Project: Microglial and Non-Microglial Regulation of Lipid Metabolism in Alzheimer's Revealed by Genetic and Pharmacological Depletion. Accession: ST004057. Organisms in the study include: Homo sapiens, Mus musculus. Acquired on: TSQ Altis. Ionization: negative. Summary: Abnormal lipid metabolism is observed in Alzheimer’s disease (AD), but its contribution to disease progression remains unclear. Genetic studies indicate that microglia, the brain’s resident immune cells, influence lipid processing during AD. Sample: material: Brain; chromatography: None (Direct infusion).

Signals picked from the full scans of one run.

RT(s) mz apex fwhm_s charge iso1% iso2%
39 970.0 4.2e4 6 - - -
39 903.4 4.1e4 12 - - -
39 955.4 4.1e4 8 - - -
39 992.0 4.0e4 9 - - -
40 620.1 8.7e4 5 - - -
40 734.1 7.9e4 12 - - -
40 741.1 7.4e4 6 - - -
40 831.5 7.3e4 15 - - -
40 717.9 6.8e4 13 - - -
40 942.9 6.2e4 6 - - -
40 967.4 5.9e4 18 - - -
40 960.6 5.7e4 9 - - -
40 667.3 5.5e4 23 - - -
40 737.7 5.4e4 6 - - -
40 639.8 4.7e4 6 - - -
40 997.1 4.3e4 10 - - -
40 993.4 4.0e4 8 - - -
40 969.0 3.4e4 4 - - -
40 998.6 2.9e4 6 - - -
41 675.3 1.0e5 6 - - -
41 696.7 7.5e4 14 - - -
41 661.3 7.2e4 10 - - -
41 706.3 6.7e4 4 - - -
41 705.0 6.6e4 13 - - -
41 631.3 6.4e4 16 - - -
41 703.3 5.9e4 11 - - -
41 662.1 5.7e4 9 - - -
41 624.0 5.7e4 7 - - -
41 937.4 5.4e4 14 - - -
41 989.1 5.0e4 4 - - -
41 654.3 5.0e4 12 - - -
41 923.5 4.8e4 26 - - -
41 996.3 3.9e4 4 - - -
42 725.5 8.2e4 11 - - -
42 658.2 7.7e4 12 - - -
42 858.2 6.6e4 6 - - -
42 962.4 6.2e4 13 - - -
42 638.5 6.2e4 9 - - -
42 642.4 6.1e4 14 - - -
42 712.9 6.0e4 11 - - -
42 946.3 5.7e4 12 - - -
42 651.6 5.6e4 6 - - -
42 655.0 5.5e4 17 - - -
42 987.7 5.4e4 10 - - -
42 908.9 5.0e4 3 - - -
42 640.9 4.6e4 15 - - -
42 643.6 4.2e4 10 - - -
42 978.1 4.0e4 6 - - -
42 921.8 3.8e4 3 - - -
42 916.0 3.7e4 6 - - -
42 802.3 7.7e4 8 - - -
42 785.5 7.5e4 19 - - -
42 827.4 6.7e4 8 - - -
42 697.5 6.1e4 8 - - -
42 633.4 5.6e4 9 - - -
42 759.2 5.6e4 4 - - -
42 663.9 5.3e4 9 - - -
42 611.6 5.2e4 8 - - -
42 937.0 5.1e4 3 - - -
42 647.1 4.9e4 9 - - -
42 896.0 4.4e4 8 - - -
42 976.1 4.3e4 9 - - -
42 952.0 4.0e4 7 - - -
43 717.5 7.8e4 15 - - -
43 829.6 6.3e4 6 - - -
43 825.2 6.1e4 10 - - -
43 985.8 5.1e4 10 - - -
43 981.5 4.3e4 26 - - -
43 928.1 3.7e4 5 - - -
44 694.6 8.7e4 8 - - -
44 698.2 7.7e4 10 - - -
44 672.5 6.1e4 4 - - -
44 644.8 6.1e4 6 - - -
44 898.0 5.7e4 10 - - -
44 922.6 5.7e4 18 - - -
44 674.6 5.6e4 13 - - -
44 623.2 4.7e4 6 - - -
44 995.3 3.2e4 10 - - -
44 955.0 2.7e4 6 - - -
45 816.2 1.3e5 5 - - -
45 784.5 9.7e4 24 - - -
45 843.7 9.0e4 7 - - -
45 671.0 6.5e4 20 - - -
45 826.0 6.5e4 10 - - -
45 615.4 5.9e4 22 - - -
45 664.7 5.2e4 10 - - -
45 672.1 5.0e4 13 - - -
45 666.6 5.0e4 7 - - -
45 801.3 4.8e4 10 - - -
45 997.6 4.3e4 6 - - -
46 650.7 9.0e4 11 - - -
46 692.6 6.6e4 10 - - -
46 952.9 6.1e4 9 - - -
46 712.3 5.8e4 15 - - -
46 898.8 5.4e4 3 - - -
46 945.6 4.7e4 5 - - -
46 991.5 4.0e4 13 - - -
46 957.8 3.4e4 6 - - -
47 782.9 1.1e5 15 - - -
47 759.7 6.7e4 7 - - -
47 804.7 6.0e4 6 - - -
47 867.5 5.4e4 11 - - -
47 653.4 4.8e4 16 - - -
47 655.7 4.4e4 6 - - -
47 977.5 4.2e4 10 - - -
47 936.2 3.7e4 4 - - -
47 872.1 3.7e4 9 - - -
47 892.9 3.4e4 5 - - -
47 699.8 2.3e4 5 - - -
47 611.2 6.6e4 10 - - -
47 674.2 6.4e4 6 - - -
47 695.8 5.5e4 10 - - -
47 640.0 5.2e4 5 - - -
47 963.3 4.7e4 6 1 54 -
47 934.1 4.0e4 7 - - -
48 689.7 6.1e4 9 - - -
48 639.4 5.5e4 13 - - -
48 636.3 4.9e4 15 - - -
48 996.7 4.5e4 17 - - -
48 917.2 4.1e4 22 - - -
48 951.5 3.0e4 13 - - -
49 807.7 9.7e4 6 - - -
49 714.6 6.6e4 12 - - -
49 855.5 6.4e4 22 - - -
49 924.3 6.2e4 4 - - -
49 633.8 5.1e4 7 - - -
49 902.0 5.0e4 8 - - -
49 947.7 4.4e4 5 - - -
49 988.7 3.3e4 10 - - -
50 703.5 8.1e4 14 - - -
50 879.5 8.0e4 26 - - -
50 641.4 6.7e4 14 - - -
50 698.9 6.1e4 5 - - -
50 660.8 5.8e4 10 - - -
50 805.3 5.0e4 6 - - -
50 943.6 3.7e4 11 - - -
51 870.9 7.1e4 8 - - -
51 847.9 6.2e4 9 - - -
51 695.4 5.9e4 26 - - -
51 661.7 5.9e4 6 - - -
51 638.1 4.8e4 21 - - -
51 950.1 3.9e4 6 - - -
51 959.0 3.8e4 7 - - -
51 965.3 3.8e4 5 - - -
51 932.0 3.4e4 5 - - -
51 967.0 3.9e4 8 - - -
52 675.7 6.0e4 12 - - -
52 673.9 5.8e4 5 - - -
52 839.9 5.5e4 6 - - -
52 672.8 5.3e4 6 - - -
52 671.2 5.1e4 6 - - -
52 909.5 4.9e4 6 - - -
52 908.1 4.6e4 12 - - -
53 737.9 9.5e4 11 - - -
53 871.7 5.5e4 9 - - -
53 953.4 5.3e4 6 - - -
53 899.5 5.2e4 16 - - -
53 621.4 4.6e4 8 - - -
53 652.5 3.8e4 6 - - -
54 603.5 6.6e4 24 - - -
54 674.9 6.0e4 9 - - -
55 890.3 7.4e4 5 - - -
55 670.6 3.7e4 6 - - -
55 693.2 1.3e5 10 - - -
56 643.0 5.2e4 20 - - -
56 929.4 4.9e4 12 - - -
57 708.0 1.7e5 4 - - -
57 832.2 1.2e5 9 - - -
57 630.8 5.3e4 14 - - -
57 692.0 4.5e4 10 - - -
